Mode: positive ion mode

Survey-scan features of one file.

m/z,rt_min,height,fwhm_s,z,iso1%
579.539,17.17,1.7e2,28,-,-
419.307,17.18,3.5e2,16,-,-
594.569,17.18,3.0e2,54,-,-
580.555,17.18,3.0e2,58,-,-
468.404,17.18,2.2e2,7,-,-
596.583,17.18,2.1e2,22,1,36
548.495,17.19,2.5e2,42,-,-
708.493,17.20,3.0e2,7,1,59
496.461,17.20,2.0e2,16,-,-
764.508,17.21,7.0e2,6,1,43
663.435,17.21,4.1e2,5,1,45
582.569,17.21,2.3e2,21,-,-
763.490,17.22,6.3e2,6,-,-
750.497,17.22,3.9e2,6,1,61
694.476,17.22,2.9e2,6,1,52
615.501,17.22,1.7e2,13,-,-
572.459,17.23,2.4e2,3,-,-
494.447,17.23,2.0e2,21,-,-
532.458,17.23,1.7e2,5,-,-
600.496,17.24,2.0e2,13,-,-
536.496,17.25,2.7e2,71,-,-
588.523,17.25,2.1e2,35,-,-
526.416,17.25,1.9e2,42,-,-
540.520,17.25,1.7e2,7,-,-
608.583,17.26,2.8e2,69,-,-
560.495,17.27,2.0e2,60,-,-
604.556,17.28,2.8e2,135,-,-
634.603,17.28,2.2e2,5,-,-
628.533,17.28,1.8e2,7,-,-
529.411,17.28,1.7e2,31,-,-
684.179,17.30,6.7e2,8,1,66
650.621,17.30,1.7e2,8,-,-
572.454,17.31,2.7e2,14,-,-
602.537,17.31,2.0e2,50,-,-
551.498,17.31,1.8e2,4,-,-
698.195,17.32,1.8e2,9,-,-
622.596,17.33,2.2e2,5,-,-
510.478,17.33,2.1e2,13,-,-
540.521,17.33,1.8e2,7,-,-
564.530,17.34,3.0e2,7,-,-
632.583,17.34,2.3e2,62,-,-
454.379,17.34,2.2e2,5,-,-
646.591,17.34,2.0e2,8,-,-
591.528,17.34,1.8e2,4,-,-
630.564,17.35,1.9e2,6,-,-
596.588,17.37,1.9e2,3,1,38
494.448,17.37,1.9e2,14,-,-
563.506,17.37,1.7e2,18,-,-
568.550,17.39,1.7e2,7,-,-
816.606,17.40,2.1e2,6,1,54
618.564,17.42,2.2e2,5,-,-
772.586,17.43,2.8e2,5,1,47
548.500,17.44,2.3e2,9,-,-
610.599,17.44,2.0e2,21,-,-
496.460,17.44,1.8e2,9,-,-
728.569,17.45,3.0e2,6,1,50
506.450,17.45,2.0e2,15,-,-
396.327,17.45,1.9e2,59,-,-
684.554,17.46,3.3e2,5,1,54
686.579,17.46,1.8e2,5,-,-
600.498,17.47,2.0e2,6,-,-
454.383,17.49,2.3e2,7,-,-
607.566,17.49,1.8e2,25,-,-
640.523,17.50,3.3e2,6,1,57
528.404,17.50,2.6e2,18,-,-
586.487,17.50,1.9e2,6,-,-
532.464,17.50,1.8e2,39,-,-
662.626,17.50,1.7e2,46,-,-
596.494,17.51,3.1e2,5,1,57
482.421,17.51,2.3e2,7,-,-
636.611,17.51,2.0e2,24,1,47
650.616,17.51,1.7e2,7,-,-
552.502,17.52,4.1e2,4,-,-
622.600,17.52,2.2e2,9,-,-
601.482,17.52,2.0e2,6,-,-
513.403,17.53,2.1e2,12,1,48
557.434,17.53,2.0e2,7,-,-
568.557,17.53,1.8e2,16,-,-
542.421,17.53,1.7e2,3,-,-
508.461,17.54,3.3e2,19,-,-
478.420,17.54,1.8e2,47,-,-
522.479,17.55,2.7e2,28,-,-
596.586,17.55,1.9e2,17,-,-
684.567,17.55,1.9e2,5,-,-
496.466,17.55,1.8e2,14,-,-
628.538,17.55,1.8e2,10,-,-
620.585,17.56,2.9e2,66,-,-
634.596,17.56,2.4e2,19,-,-
546.478,17.56,1.9e2,49,-,-
660.610,17.56,1.8e2,28,-,-
537.491,17.56,1.7e2,18,-,-
574.514,17.56,1.9e2,4,-,-
494.454,17.58,1.8e2,5,-,-
670.564,17.58,1.7e2,10,-,-
600.497,17.59,2.3e2,3,-,-
102.127,17.59,2.2e2,79,-,-
103.956,17.60,2.4e2,14,-,-
554.531,17.60,1.8e2,4,-,-
144.979,17.61,5.7e2,13,-,-
357.254,17.61,2.2e2,45,1,24
776.202,17.61,1.9e2,4,1,64
531.416,17.61,1.7e2,3,-,-
648.616,17.62,2.0e2,8,-,-
401.277,17.63,2.3e2,46,-,-
644.579,17.64,1.7e2,10,-,-
445.309,17.65,2.2e2,29,-,-
550.508,17.68,2.6e2,12,-,-
618.569,17.68,2.2e2,16,-,-
577.521,17.69,1.7e2,16,-,-
564.526,17.70,2.9e2,27,-,-
566.540,17.70,2.7e2,50,-,-
529.420,17.70,1.7e2,3,-,-
590.540,17.71,2.6e2,76,-,-
524.492,17.71,2.4e2,7,-,-
538.512,17.71,2.2e2,5,-,-
648.605,17.71,1.9e2,6,-,-
540.523,17.71,1.8e2,19,-,-
573.459,17.71,1.7e2,11,-,-
498.386,17.71,1.7e2,10,-,-
572.464,17.72,2.4e2,4,-,-
622.599,17.72,2.3e2,15,1,47
646.593,17.72,2.0e2,18,-,-
630.568,17.72,1.9e2,21,1,53
494.448,17.72,1.8e2,11,-,-
614.499,17.72,2.5e2,10,-,-
482.423,17.72,2.2e2,8,-,-
634.603,17.72,2.2e2,7,-,-
468.407,17.72,2.0e2,15,-,-
506.448,17.72,1.9e2,7,-,-
634.595,17.73,2.2e2,9,-,-
492.433,17.73,1.8e2,50,-,-
554.541,17.73,1.8e2,33,-,-
550.513,17.74,2.8e2,9,-,-
510.480,17.74,2.1e2,17,-,-
646.602,17.74,2.0e2,7,-,-
520.464,17.75,2.1e2,45,-,-
551.508,17.75,1.8e2,6,-,-
573.465,17.75,1.8e2,8,-,-
496.460,17.75,1.7e2,4,-,-
529.411,17.75,1.7e2,5,-,-
552.524,17.76,2.8e2,10,1,47
528.402,17.76,2.4e2,7,-,-
454.373,17.76,2.4e2,7,-,-
410.342,17.76,2.1e2,68,-,-
452.400,17.76,1.7e2,20,-,-
572.458,17.77,2.5e2,3,-,-
574.507,17.77,2.1e2,62,-,-
560.493,17.77,2.0e2,18,-,-
532.462,17.77,1.8e2,12,-,-
624.614,17.77,1.7e2,11,-,-
593.555,17.77,1.7e2,17,-,-
538.508,17.78,2.4e2,10,-,-
582.570,17.78,1.8e2,13,-,-
523.475,17.78,1.8e2,9,-,-
146.980,17.79,3.6e2,15,-,-
440.347,17.79,2.4e2,8,-,-
650.619,17.79,1.8e2,13,-,-
486.809,17.80,2.9e2,4,1,34
527.831,17.80,1.9e2,4,-,-
490.799,17.81,1.5e3,2,-,-
449.778,17.81,6.2e2,2,-,-
264.844,17.81,4.6e2,3,-,-
494.798,17.81,4.1e2,2,-,-
488.808,17.81,3.4e2,2,-,-
180.953,17.81,3.3e2,5,-,-
111.016,17.82,8.5e2,3,-,-
338.867,17.82,6.8e2,2,-,-
102.507,17.82,6.4e2,2,-,-
112.015,17.82,4.7e2,3,-,-
103.507,17.82,4.3e2,2,-,-
192.977,17.82,4.1e2,3,-,-
123.957,17.82,3.5e2,2,-,-
139.988,17.82,3.3e2,3,-,-
289.849,17.82,3.2e2,2,-,-
143.962,17.82,2.9e2,3,-,-
104.506,17.82,2.7e2,2,-,-
139.924,17.83,6.4e2,3,-,-
141.922,17.83,5.1e2,3,-,-
143.921,17.83,3.6e2,3,-,-
223.987,17.83,3.0e2,4,-,-
241.884,17.83,2.4e2,5,-,-
174.955,17.84,4.5e2,3,1,10
131.929,17.84,4.3e2,3,-,-
144.982,17.84,3.7e2,2,-,-
133.929,17.84,2.2e2,3,-,-
110.017,17.87,4.7e2,15,-,-
158.959,17.90,7.2e2,19,-,-
182.981,17.90,6.2e2,13,1,13
295.879,17.90,2.2e2,9,-,-
154.988,17.91,4.7e2,15,1,14
149.953,17.91,3.3e2,11,1,9
130.966,17.93,3.7e2,20,-,-
111.977,17.93,2.0e2,15,-,-
258.881,17.94,3.6e2,18,-,-
128.952,17.94,2.6e2,17,1,15
287.884,17.99,4.7e2,11,-,-
159.969,17.99,1.8e2,19,-,-
141.953,18.00,9.5e2,36,-,-
113.958,18.02,8.3e2,27,-,-
246.860,18.05,3.1e2,15,1,11
